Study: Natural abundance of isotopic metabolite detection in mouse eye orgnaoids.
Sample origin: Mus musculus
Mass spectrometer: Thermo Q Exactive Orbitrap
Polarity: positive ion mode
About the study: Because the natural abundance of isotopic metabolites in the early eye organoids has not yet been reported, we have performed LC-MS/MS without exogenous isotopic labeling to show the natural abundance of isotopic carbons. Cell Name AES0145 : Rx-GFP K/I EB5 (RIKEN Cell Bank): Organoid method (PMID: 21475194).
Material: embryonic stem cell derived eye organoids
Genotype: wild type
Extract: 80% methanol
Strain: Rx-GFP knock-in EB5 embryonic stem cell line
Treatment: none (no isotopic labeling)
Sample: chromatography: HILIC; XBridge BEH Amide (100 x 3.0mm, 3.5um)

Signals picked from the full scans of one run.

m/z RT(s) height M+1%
173.137 905 8.7e4 -
112.086 905 8.4e4 -
348.066 906 2.6e5 -
371.295 906 9.7e4 -
198.094 906 9.7e4 -
247.166 908 1.4e5 -
399.144 909 3.8e5 -
253.238 909 1.2e5 -
147.162 909 8.2e4 -
166.097 911 6.7e4 -
141.085 911 6.7e4 -
75.063 913 7.2e4 -
307.090 916 1.7e5 -
165.001 916 1.1e5 -
260.243 916 8.8e4 -
186.113 916 7.4e4 -
120.102 916 7.2e4 -
383.295 916 7.2e4 -
123.052 916 7.1e4 -
101.071 918 1.2e5 -
123.060 918 1.0e5 -
114.070 918 1.0e5 -
111.055 918 9.7e4 -
116.075 918 9.5e4 -
118.090 918 8.9e4 -
109.076 918 8.4e4 -
174.112 918 8.2e4 -
165.058 918 6.1e4 -
132.098 919 1.7e5 -
157.133 919 7.9e4 -
242.642 921 3.5e5 25
484.275 923 1.7e5 -
202.117 923 1.2e5 -
107.081 923 1.0e5 -
189.151 923 8.0e4 -
140.070 923 7.0e4 -
172.152 923 7.0e4 -
186.177 923 6.4e4 -
105.074 923 6.4e4 -
141.138 924 1.1e5 -
75.055 926 6.5e4 -
157.176 929 7.5e4 -
184.082 931 1.5e5 -
114.070 931 9.5e4 -
175.163 931 7.3e4 -
118.077 933 3.4e5 -
158.154 933 1.2e5 -
164.017 933 8.2e4 -
235.174 933 7.4e4 -
133.032 933 6.5e4 -
168.077 933 6.3e4 -
207.159 934 2.6e5 -
132.097 934 2.0e5 -
157.163 934 8.5e4 -
122.071 934 7.8e4 -
179.118 934 6.8e4 -
298.096 936 1.3e5 -
171.087 936 7.4e4 -
213.169 936 6.8e4 -
140.143 938 1.9e5 -
114.892 938 1.0e5 -
118.090 938 9.7e4 -
98.919 938 9.0e4 -
195.113 938 8.9e4 -
221.177 938 8.5e4 -
186.113 938 6.4e4 -
166.097 938 5.3e4 -
101.071 939 1.1e5 -
80.049 939 7.2e4 -
114.062 944 9.9e4 -
116.067 944 8.4e4 -
225.170 944 7.4e4 -
74.079 944 7.0e4 -
77.068 946 1.9e5 -
173.137 946 1.0e5 -
114.063 946 9.6e4 -
162.131 946 8.7e4 -
122.027 946 8.3e4 -
109.076 946 7.4e4 -
123.051 948 1.1e5 -
174.033 948 1.0e5 -
186.107 948 6.4e4 -
150.094 949 3.5e5 -
173.165 949 8.0e4 -
117.092 949 7.4e4 -
184.153 949 7.3e4 -
172.171 949 6.1e4 -
118.077 951 3.1e5 -
133.115 951 1.2e5 -
127.105 951 1.1e5 -
132.112 951 9.9e4 -
116.074 951 9.7e4 -
184.171 951 9.3e4 -
165.058 951 7.6e4 -
114.070 953 9.9e4 -
184.082 953 9.7e4 -
300.645 953 5.9e4 -
101.071 954 1.0e5 -
116.075 954 8.7e4 -
165.058 954 7.5e4 -
95.044 956 6.9e4 -
123.060 958 1.1e5 -
260.205 958 9.8e4 -
222.005 958 8.5e4 -
190.136 958 7.9e4 -
170.164 958 7.4e4 -
187.117 958 7.4e4 -
181.097 958 7.3e4 -
233.168 958 7.2e4 -
267.127 959 1.1e5 -
111.055 959 6.8e4 -
202.180 959 6.0e4 -
165.105 961 2.6e5 -
133.099 961 1.0e5 -
213.160 961 9.9e4 -
164.120 961 9.5e4 -
129.084 961 9.3e4 -
121.087 961 9.2e4 -
203.140 961 8.5e4 -
221.177 961 8.4e4 -
157.106 961 6.7e4 -
175.108 961 6.5e4 -
175.162 961 5.9e4 -
131.127 962 1.2e5 -
217.183 962 9.7e4 -
168.112 962 9.1e4 -
170.128 962 8.2e4 -
227.185 962 8.1e4 -
215.148 962 6.7e4 -
115.077 962 5.8e4 -
119.080 964 1.1e5 -
109.076 964 7.8e4 -
184.153 964 7.4e4 -
114.893 966 9.8e4 -
210.196 971 1.7e5 -
281.048 971 1.2e5 -
89.079 971 6.4e4 -
144.112 972 7.8e4 -
125.098 972 6.8e4 -
74.079 972 6.6e4 -
171.123 972 5.8e4 -
150.055 974 1.2e5 -
132.097 976 1.9e5 -
262.977 976 1.3e5 -
194.117 976 1.1e5 -
165.045 976 1.0e5 -
163.053 977 1.1e5 -
123.060 977 8.3e4 -
165.058 977 8.1e4 -
190.182 977 7.6e4 -
198.142 977 5.9e4 -
188.139 979 1.1e5 -
180.105 981 1.5e5 -
147.076 981 7.7e4 -
178.117 981 7.4e4 -
213.170 981 6.3e4 -
212.148 981 5.2e4 -
131.091 982 4.5e5 -
101.071 982 1.1e5 -
129.074 982 9.5e4 -
225.170 984 7.6e4 -
165.102 984 7.6e4 -
168.065 986 2.0e5 -
145.107 986 7.6e4 -
130.050 986 7.4e4 -
98.919 986 7.4e4 -
157.106 986 6.7e4 -
202.107 986 6.4e4 -
129.093 986 5.6e4 -
200.048 987 1.1e5 -
125.098 987 6.4e4 -
116.074 989 9.5e4 -
263.197 992 1.1e5 -
120.084 992 9.7e4 -
241.049 992 8.6e4 -
241.174 992 6.7e4 -
80.049 992 6.4e4 -
187.117 992 6.2e4 -
172.097 994 7.8e4 -
207.028 994 7.5e4 -
115.050 996 1.0e5 -
200.023 996 9.6e4 -
159.131 996 7.9e4 -
118.083 996 7.8e4 -
123.052 996 7.8e4 -
105.074 996 6.6e4 -
219.083 997 4.2e5 -
275.071 997 1.4e5 -
235.056 997 1.3e5 -
100.086 997 1.1e5 -
222.055 997 1.1e5 -
190.143 997 9.6e4 -
130.142 997 8.5e4 -
187.135 997 8.4e4 -
175.110 999 6.2e5 -
279.091 999 4.1e5 -
314.237 999 1.7e5 -
160.126 999 1.6e5 -
102.102 999 1.2e5 -
165.043 999 1.0e5 -
182.164 999 9.9e4 -
383.295 999 9.2e4 -
248.205 999 8.1e4 -
227.185 999 7.3e4 -
171.087 999 7.2e4 -
146.159 999 6.8e4 -
200.139 999 6.0e4 -
131.091 1001 2.9e5 -
125.025 1001 8.6e4 -
134.099 1001 7.1e4 -
77.072 1002 2.2e5 -
185.138 1002 1.3e5 -
371.199 1002 1.2e5 -
114.070 1002 1.1e5 -
116.075 1002 1.1e5 -
165.058 1002 1.0e5 -
118.091 1002 9.8e4 -
123.060 1002 9.7e4 -
181.133 1002 9.5e4 -
95.044 1002 9.1e4 -
146.171 1002 7.5e4 -
103.077 1002 7.0e4 -
181.143 1002 6.8e4 -
170.164 1002 6.7e4 -
112.896 1004 5.0e5 -
96.922 1004 3.5e5 -
114.063 1004 7.8e4 -
225.170 1004 6.8e4 -
175.111 1005 7.5e5 -
166.097 1007 6.1e4 -
160.125 1009 1.3e5 -
101.071 1009 1.2e5 -
131.072 1010 7.2e4 -
173.166 1010 7.1e4 -
217.183 1010 7.1e4 -
213.074 1012 5.7e5 -
371.211 1012 4.0e5 -
130.079 1012 1.6e5 -
358.184 1012 1.6e5 -
231.162 1012 1.2e5 -
215.148 1012 9.5e4 -
233.168 1012 8.3e4 -
235.175 1012 8.0e4 -
153.138 1012 7.8e4 -
191.111 1012 7.6e4 -
172.152 1012 6.6e4 -
252.154 1014 9.2e4 -
172.171 1014 8.2e4 -
118.090 1014 7.5e4 -
74.079 1014 6.7e4 -
152.070 1015 7.3e4 -
147.105 1019 5.7e5 -
298.135 1019 2.3e5 -
101.071 1019 1.3e5 -
183.122 1019 1.1e5 -
211.154 1019 1.1e5 -
151.086 1019 1.0e5 -
277.212 1019 1.0e5 -
517.304 1019 1.0e5 -
118.114 1019 8.9e4 -
186.169 1019 8.8e4 -
190.136 1019 7.7e4 -
133.031 1019 6.8e4 -
130.097 1020 7.0e5 -
147.094 1020 1.6e5 -
157.108 1020 1.1e5 -
164.120 1020 1.0e5 -
233.159 1020 1.0e5 -
159.150 1020 9.4e4 -
75.063 1020 9.2e4 -
158.092 1022 5.9e5 -
179.090 1022 1.8e5 -
147.124 1022 1.7e5 -
132.093 1022 1.7e5 -
114.070 1022 9.1e4 -
162.131 1022 8.7e4 -
118.060 1022 8.3e4 -
207.159 1023 4.0e5 -
175.131 1023 3.3e5 -
175.181 1023 2.0e5 -
343.205 1023 2.0e5 -
147.161 1023 1.7e5 -
147.099 1023 1.2e5 -
130.097 1025 6.5e5 -
147.104 1025 2.8e5 -
169.094 1025 2.3e5 -
251.135 1025 1.4e5 -
489.298 1025 1.4e5 -
168.113 1025 9.5e4 -
231.107 1025 7.8e4 -
175.129 1027 5.2e5 -
268.104 1027 1.2e5 -
132.108 1027 8.0e4 -
176.092 1028 1.4e5 -
74.023 1028 1.1e5 -
144.065 1028 9.3e4 -
109.076 1028 8.4e4 -
343.193 1030 6.1e5 23
61.040 1030 2.7e5 -
371.295 1030 2.6e5 -
461.292 1030 2.6e5 38
350.234 1030 1.9e5 -
115.063 1030 1.5e5 -
177.119 1030 1.5e5 -
249.134 1030 1.5e5 -
317.184 1030 1.5e5 -
365.187 1030 1.4e5 -
383.295 1030 1.3e5 -
133.069 1030 1.2e5 -
181.097 1030 1.1e5 -
454.195 1030 1.0e5 -
247.003 1030 1.0e5 -
148.097 1030 1.0e5 -
195.112 1030 9.6e4 -
260.205 1030 9.2e4 -
225.170 1030 9.0e4 -
149.113 1030 8.4e4 -
171.086 1030 8.3e4 -
203.139 1030 8.1e4 -
112.896 1032 4.0e5 -
96.922 1032 3.3e5 -
130.082 1032 2.8e5 -
147.093 1032 1.7e5 -
175.145 1032 1.6e5 -
175.093 1032 1.5e5 -
207.050 1032 1.3e5 -
206.131 1032 1.0e5 -
178.117 1032 9.7e4 -
263.197 1032 9.7e4 -
186.113 1032 8.6e4 -
118.077 1033 3.3e5 -
150.094 1033 3.2e5 -
130.081 1033 2.9e5 -
132.097 1033 2.2e5 -
188.128 1033 1.0e5 -
179.090 1033 9.6e4 -
133.115 1033 7.5e4 -
191.076 1035 5.2e5 -
147.101 1035 2.9e5 -
175.104 1035 2.9e5 -
193.119 1035 2.4e5 -
147.131 1035 1.7e5 -
157.108 1035 1.3e5 -
130.142 1035 1.1e5 -
155.081 1035 1.0e5 -
211.154 1035 9.6e4 -
293.218 1035 9.4e4 -
167.081 1035 8.9e4 -
321.224 1035 8.5e4 -
159.131 1035 8.5e4 -
134.100 1035 8.4e4 -
215.148 1035 8.2e4 -
483.274 1035 7.5e4 -
189.151 1035 7.5e4 -
217.183 1035 6.9e4 -
147.117 1036 7.9e5 -
147.120 1036 5.7e5 -
132.091 1036 2.2e5 -
337.169 1036 2.1e5 -
130.093 1036 1.6e5 -
175.057 1036 1.5e5 -
147.065 1036 1.5e5 -
149.071 1038 9.0e4 -
162.113 1040 1.1e5 -
101.107 1041 4.0e5 -
118.077 1041 3.6e5 -
82.065 1041 1.4e5 -
179.102 1041 1.3e5 -
201.152 1041 9.7e4 -
127.098 1041 9.0e4 -
118.114 1041 7.4e4 -
107.081 1041 6.8e4 -
112.896 1043 3.4e5 -
147.122 1043 3.3e5 -
149.119 1043 2.3e5 -
210.108 1043 1.8e5 -
101.071 1043 1.4e5 -
131.083 1043 1.3e5 -
184.170 1043 1.2e5 -
163.053 1043 1.1e5 -
114.070 1043 1.0e5 -
186.177 1043 1.0e5 -
233.168 1043 9.3e4 -
198.094 1043 9.3e4 -
253.082 1043 9.2e4 -
98.060 1043 9.1e4 -
187.135 1043 9.0e4 -
118.090 1045 9.8e4 -
235.175 1045 7.3e4 -
225.170 1045 6.5e4 -
85.084 1046 2.8e5 -
99.092 1046 2.5e5 -
123.059 1046 1.0e5 -
172.152 1046 6.7e4 -
147.162 1048 1.6e5 -
245.080 1048 1.1e5 -
105.070 1051 9.5e4 -
175.134 1053 1.7e5 -
252.154 1053 9.4e4 -
133.099 1053 7.9e4 -
